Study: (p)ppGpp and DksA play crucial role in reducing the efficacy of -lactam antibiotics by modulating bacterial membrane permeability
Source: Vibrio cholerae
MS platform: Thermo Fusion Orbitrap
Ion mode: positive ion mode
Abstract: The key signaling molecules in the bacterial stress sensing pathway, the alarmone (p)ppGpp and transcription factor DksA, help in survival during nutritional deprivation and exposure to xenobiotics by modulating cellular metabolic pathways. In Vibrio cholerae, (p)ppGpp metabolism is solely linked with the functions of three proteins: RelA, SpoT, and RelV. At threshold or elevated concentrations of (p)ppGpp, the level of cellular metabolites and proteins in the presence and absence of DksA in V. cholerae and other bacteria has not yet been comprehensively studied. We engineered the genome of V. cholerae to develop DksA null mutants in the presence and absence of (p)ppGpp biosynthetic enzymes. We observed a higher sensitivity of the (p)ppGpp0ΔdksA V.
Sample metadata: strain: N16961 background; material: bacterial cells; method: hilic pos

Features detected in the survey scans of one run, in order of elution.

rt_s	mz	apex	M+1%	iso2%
190	430.2660	2.2e4	-	-
190	316.1867	2.0e4	-	-
190	490.2649	2.0e4	-	-
190	238.9929	2.0e4	-	-
190	486.2922	1.7e4	-	-
190	385.2445	1.7e4	-	-
190	457.2478	1.6e4	-	-
190	132.1020	1.5e4	-	-
190	500.3082	1.5e4	-	-
190	314.1113	1.5e4	-	-
190	402.2341	1.4e4	-	-
190	425.2760	1.4e4	-	-
190	610.1843	1.4e4	-	-
190	256.9649	1.1e4	-	-
190	564.3379	9.6e3	-	-
190	270.2428	9.0e3	-	-
190	111.7362	8.8e3	-	-
190	86.0965	8.8e3	-	-
190	112.3664	8.5e3	-	-
190	356.1678	8.2e3	-	-
190	218.1540	6.1e3	-	-
191	189.1234	7.7e4	-	-
191	254.9668	7.3e4	-	-
191	121.0397	5.9e4	-	-
191	276.1554	5.6e4	-	-
191	300.1918	4.0e4	-	-
191	367.2381	2.8e4	35	-
191	432.2457	1.4e4	-	-
191	517.2981	1.3e4	-	-
191	112.0361	1.2e4	-	-
191	684.2030	1.1e4	-	-
191	97.0397	9.6e3	-	-
191	409.1581	9.0e3	-	-
191	292.2200	8.8e3	-	-
191	112.1204	8.0e3	-	-
191	113.0576	7.4e3	-	-
191	112.0616	7.2e3	-	-
191	664.4575	6.6e3	-	-
191	226.1802	6.5e3	-	-
193	238.2277	5.0e4	-	-
193	279.8942	3.2e4	-	-
193	261.0497	3.2e4	-	-
193	205.9616	2.8e4	-	-
193	328.8994	2.7e4	-	-
193	266.0538	2.3e4	-	-
193	302.1498	1.8e4	-	-
193	477.3092	1.8e4	-	-
193	402.8320	1.6e4	-	-
193	330.8968	1.5e4	-	-
193	225.1961	1.2e4	-	-
193	171.9884	1.1e4	-	-
193	413.2171	1.1e4	-	-
193	255.2431	9.8e3	-	-
193	404.8294	9.8e3	-	-
193	381.2174	8.2e3	-	-
193	306.2428	8.1e3	-	-
193	286.2378	8.0e3	-	-
193	139.0697	7.9e3	-	-
193	502.2436	7.3e3	-	-
193	282.2793	7.1e3	-	-
193	94.9297	7.0e3	-	-
193	205.0859	6.7e3	-	-
193	107.0704	6.6e3	-	-
193	200.1839	5.9e3	-	-
195	134.0325	7.5e4	-	-
195	114.8939	6.7e4	-	-
195	484.2542	5.1e4	-	-
195	139.9147	3.5e4	-	-
195	333.3000	3.4e4	-	-
195	259.1037	3.3e4	-	-
195	287.7798	2.9e4	-	-
195	322.7139	2.8e4	-	-
195	96.9219	2.6e4	-	-
195	116.8910	2.4e4	-	-
195	82.0527	2.4e4	-	-
195	213.8472	2.2e4	-	-
195	218.9432	1.8e4	-	-
195	245.0758	1.7e4	-	-
195	363.7097	1.7e4	-	-
195	260.1856	1.6e4	-	-
195	302.2326	1.5e4	-	-
195	681.4837	1.4e4	-	-
195	796.7842	1.4e4	-	-
195	288.1190	1.4e4	-	-
195	320.2433	1.4e4	-	-
195	398.6442	1.2e4	-	-
195	170.8544	1.1e4	-	-
195	354.2258	1.1e4	-	-
195	199.1693	1.0e4	-	-
195	365.7071	1.0e4	-	-
195	276.2534	9.6e3	-	-
195	236.9153	9.5e3	-	-
195	220.9016	9.4e3	-	-
195	184.1808	8.9e3	-	-
195	284.2948	8.0e3	-	-
195	452.3219	7.8e3	-	-
195	262.1802	7.3e3	-	-
197	171.1492	9.2e4	-	-
197	262.7580	6.1e4	-	-
197	260.7608	5.8e4	-	-
197	336.6906	5.6e4	-	-
197	246.2427	3.7e4	17	-
197	320.7166	3.4e4	-	-
197	228.0978	3.3e4	-	-
197	334.6934	3.3e4	-	-
197	338.6880	3.3e4	-	-
197	264.7553	3.2e4	-	-
197	244.7869	3.0e4	-	-
197	394.6493	2.7e4	-	-
197	410.6232	2.7e4	-	-
197	470.5791	2.6e4	-	-
197	318.7194	2.4e4	-	-
197	412.6204	2.3e4	-	-
197	188.8252	2.2e4	-	-
197	468.5817	2.1e4	-	-
197	289.7770	2.1e4	-	-
197	396.6464	2.1e4	-	-
197	486.5531	1.9e4	-	-
197	361.7124	1.6e4	-	-
197	340.6854	1.4e4	-	-
197	472.5764	1.3e4	-	-
197	345.7384	1.2e4	-	-
197	454.6051	1.0e4	-	-
197	414.6181	1.0e4	-	-
197	283.2243	7.4e3	-	-
198	418.0872	2.0e4	-	-
198	348.3108	1.9e4	-	-
198	235.1904	6.6e3	-	-
198	139.1482	6.2e3	-	-
200	530.8387	4.4e4	-	-
200	514.8650	3.8e4	-	-
200	420.9299	3.6e4	-	-
200	528.8415	3.5e4	-	-
200	445.9513	2.8e4	-	-
200	216.0978	2.5e4	-	-
200	512.8676	2.5e4	-	-
200	366.9998	2.5e4	-	-
200	532.8361	2.0e4	-	-
200	200.1645	2.0e4	-	-
200	454.9089	2.0e4	-	-
200	402.9584	1.7e4	-	-
200	430.2436	1.4e4	-	-
200	456.9066	1.4e4	-	-
200	392.0216	1.0e4	-	-
200	286.1509	8.4e3	-	-
200	611.1846	7.6e3	-	-
200	115.0503	6.6e3	-	-
202	722.9897	8.2e4	26	75
202	418.9323	7.2e4	-	-
202	365.0025	6.6e4	-	-
202	407.9955	3.7e4	-	-
202	220.1179	3.7e4	-	-
202	798.9197	2.6e4	-	-
202	796.9226	1.4e4	-	-
202	782.9457	1.4e4	-	-
202	800.9167	1.1e4	-	-
204	496.1787	4.8e4	-	-
204	707.0159	3.7e4	20	84
204	991.0705	2.4e4	-	-
204	137.0649	2.4e4	-	-
204	726.9845	1.7e4	-	-
204	300.1376	1.2e4	-	-
205	597.1067	6.6e4	28	-
205	224.0778	4.3e4	-	-
205	175.0016	3.7e4	-	-
205	137.0256	3.2e4	-	-
205	137.0607	3.1e4	-	-
205	390.1619	2.6e4	-	-
205	136.9516	2.0e4	-	-
205	881.1612	1.8e4	-	-
205	81.0530	1.8e4	-	-
205	252.1887	1.8e4	-	-
205	137.1395	1.6e4	-	-
205	485.2576	1.6e4	-	-
205	232.0039	1.4e4	-	-
205	865.1870	1.4e4	-	-
205	975.0965	1.3e4	-	-
205	194.0480	1.1e4	-	-
205	401.1302	8.3e3	-	-
205	306.2639	6.4e3	-	-
207	202.2160	4.0e4	-	-
207	202.9464	3.6e4	-	-
207	201.4184	3.3e4	-	-
207	202.2073	2.6e4	-	-
207	901.1641	2.5e4	-	-
207	202.1534	2.3e4	-	-
207	202.0122	2.3e4	-	-
207	203.0810	2.2e4	-	-
207	137.0304	2.2e4	-	-
207	635.0628	2.0e4	-	-
207	269.1416	1.6e4	-	-
207	903.1621	1.6e4	-	-
207	272.0956	1.5e4	-	-
207	194.1468	1.5e4	-	-
207	242.1387	1.4e4	-	-
207	202.1493	1.3e4	-	-
207	312.1303	1.3e4	-	-
207	172.1525	1.2e4	-	-
207	203.0855	1.2e4	-	-
207	977.0948	1.1e4	-	-
207	144.1383	9.8e3	-	-
207	306.7287	9.7e3	-	-
207	256.2635	9.7e3	-	-
207	136.9475	7.7e3	-	-
207	309.2467	6.6e3	-	-
207	839.2884	6.1e3	-	-
209	917.1380	9.7e4	34	51
209	102.0914	8.2e4	7	-
209	203.1772	7.9e4	-	-
209	158.1539	5.4e4	-	-
209	633.0831	4.7e4	21	32
209	535.1533	4.4e4	22	-
209	573.1090	4.1e4	20	-
209	137.0650	3.6e4	-	-
209	322.0548	3.6e4	-	-
209	119.0353	2.7e4	-	-
209	315.1491	2.1e4	-	-
209	993.0682	1.8e4	-	-
209	282.0833	1.4e4	-	-
209	296.2099	1.3e4	-	-
209	137.1404	1.3e4	-	-
209	676.0760	1.3e4	-	-
209	292.0672	1.2e4	-	-
209	334.3033	1.0e4	-	-
209	992.0741	9.8e3	-	-
209	136.0380	8.3e3	-	-
209	691.0416	7.4e3	-	-
209	552.1799	7.4e3	-	-
209	653.0349	7.4e3	-	-
209	286.0799	7.3e3	-	-
209	247.1539	6.9e3	-	-
211	246.2427	8.2e4	16	-
211	137.0266	5.4e4	-	-
211	202.1457	5.0e4	-	-
211	266.0884	4.6e4	19	-
211	137.0659	3.7e4	-	-
211	651.0365	3.5e4	-	-
211	306.9782	2.5e4	-	-
211	136.9522	2.3e4	-	-
211	269.0343	2.1e4	-	-
211	202.3492	1.8e4	-	-
211	262.0337	1.8e4	-	-
211	590.1359	1.7e4	-	-
211	307.1118	1.6e4	-	-
211	101.0598	1.6e4	-	-
211	269.1436	1.4e4	-	-
211	255.0723	1.0e4	-	-
211	581.1329	9.9e3	-	-
211	269.1372	9.8e3	-	-
211	367.0562	9.3e3	-	-
211	653.0528	9.1e3	-	-
211	268.8294	9.1e3	-	-
211	269.3463	7.7e3	-	-
211	307.3589	7.7e3	-	-
211	268.0696	7.5e3	-	-
211	366.0060	7.3e3	-	-
211	306.9879	5.9e3	-	-
212	153.0407	8.1e4	-	-
212	591.1196	7.1e4	26	-
212	329.0258	4.3e4	-	-
212	137.1395	2.0e4	-	-
212	137.0284	1.9e4	-	-
212	304.0444	1.8e4	-	-
212	360.9947	1.6e4	-	-
212	279.0840	1.4e4	-	-
212	159.0277	1.1e4	-	-
212	310.0395	1.1e4	-	-
212	902.1669	8.7e3	-	-
212	253.0568	8.7e3	-	-
212	173.0920	7.1e3	-	-
212	611.1848	7.0e3	-	-
214	325.1255	5.1e4	-	-
214	284.0988	4.1e4	-	-
214	385.3425	3.2e4	-	-
214	578.1256	2.9e4	-	-
214	629.0753	2.1e4	-	-
214	404.1426	1.7e4	-	-
214	283.0674	1.5e4	-	-
214	271.0882	1.4e4	-	-
214	405.1267	9.8e3	-	-
214	237.0618	9.8e3	-	-
214	572.1251	8.3e3	-	-
214	282.2792	7.3e3	-	-
216	110.0350	3.3e4	-	-
216	328.1381	2.6e4	-	-
216	534.1689	2.5e4	-	-
216	289.0544	1.5e4	-	-
216	843.2050	1.4e4	-	-
216	652.0403	8.7e3	-	-
218	314.0636	5.9e4	-	-
218	276.1078	4.0e4	-	-
218	313.1254	3.8e4	-	-
218	136.6206	2.6e4	-	-
218	308.4790	1.8e4	-	-
218	270.2651	1.7e4	-	-
218	305.6193	1.7e4	-	-
218	267.9189	1.6e4	-	-
218	354.2259	8.8e3	-	-
218	921.1376	8.5e3	-	-
218	389.2396	7.1e3	-	-
218	454.2929	6.6e3	-	-
218	219.1162	6.3e3	-	-
219	233.1496	7.0e4	13	-
219	137.4732	2.7e4	-	-
219	137.0254	2.1e4	-	-
219	203.1390	1.2e4	-	-
219	203.2230	8.9e3	-	-
219	604.1516	8.4e3	-	-
219	326.1288	7.7e3	-	-
219	566.1954	6.6e3	-	-
219	126.0662	6.3e3	-	-
221	361.2083	9.1e3	-	-
221	304.1869	9.0e3	-	-
223	800.1067	5.8e4	29	45
223	442.1194	3.8e4	-	-
223	784.1328	1.2e4	-	-
223	536.1849	1.2e4	-	-
223	591.9817	9.6e3	-	-
223	423.1484	8.7e3	-	-
223	334.1762	8.6e3	-	-
223	302.3054	7.2e3	-	-
223	667.1012	6.6e3	-	-
225	532.0261	2.5e4	-	-
225	605.9587	2.0e4	-	-
225	607.9557	2.0e4	-	-
225	530.8391	1.8e4	-	-
225	589.9845	1.4e4	-	-
225	496.0494	1.3e4	-	-
225	480.0754	1.0e4	-	-
225	604.7715	9.8e3	-	-
225	211.1077	9.7e3	-	-
225	534.0232	8.9e3	-	-
225	326.1572	8.7e3	-	-
225	451.1433	7.2e3	-	-
225	516.8620	7.1e3	-	-
225	438.9350	6.2e3	-	-
226	298.1147	6.0e4	14	-
226	258.1700	5.8e4	15	-
226	144.0656	2.7e4	-	-
226	197.1145	1.4e4	-	-
226	166.0723	1.3e4	-	-
226	456.9064	9.8e3	-	-
226	532.8365	8.0e3	-	-
226	459.2813	7.8e3	-	-
226	84.0445	7.6e3	-	-
226	681.8883	7.5e3	-	-
226	216.1595	7.3e3	-	-
226	683.0751	7.2e3	-	-
226	664.4575	6.9e3	-	-
226	293.1748	6.5e3	-	-
226	152.0351	6.1e3	-	-
228	211.9945	3.4e4	-	-
228	336.0704	2.3e4	-	-
228	181.0469	1.8e4	-	-
228	227.1754	9.0e3	-	-
228	364.8968	7.7e3	-	-
228	284.2948	7.4e3	-	-
228	258.1085	7.0e3	-	-
228	205.1183	6.6e3	-	-
228	139.1482	6.3e3	-	-
230	210.1098	5.2e4	10	-
230	168.0516	5.0e4	-	-
230	154.0836	2.8e4	-	-
230	210.0622	2.0e4	-	-
230	290.1711	1.5e4	-	-
230	414.9945	1.3e4	-	-
230	320.2877	9.6e3	-	-
230	236.1572	6.4e3	-	-
232	153.0538	7.5e4	-	-
232	183.0625	6.5e4	-	-
232	191.0096	4.0e4	-	-
232	155.0676	3.4e4	-	-
232	411.8103	3.2e4	-	-
232	184.0466	2.4e4	-	-
232	488.9272	2.1e4	-	-
232	182.0785	1.9e4	-	-
232	490.9244	1.7e4	-	-
232	156.0517	1.4e4	-	-
232	167.0676	1.3e4	-	-
232	257.9427	1.2e4	-	-
232	263.9451	1.2e4	-	-
232	309.2273	1.1e4	-	-
232	471.7662	1.0e4	-	-
232	547.6961	9.9e3	-	-
232	86.0602	9.4e3	-	-
232	166.0360	9.3e3	-	-
232	627.1870	9.3e3	-	-
232	140.0567	8.9e3	-	-
232	485.7428	8.8e3	-	-
232	198.0873	8.6e3	-	-
232	306.1170	8.5e3	-	-
232	135.0302	8.0e3	-	-
232	202.0126	7.7e3	-	-
232	218.1540	7.1e3	-	-
232	180.0629	6.3e3	-	-
232	198.0622	6.3e3	-	-
232	207.1591	6.2e3	-	-
232	440.8266	6.1e3	-	-
232	559.6756	5.9e3	-	-
233	303.1061	9.2e4	13	-
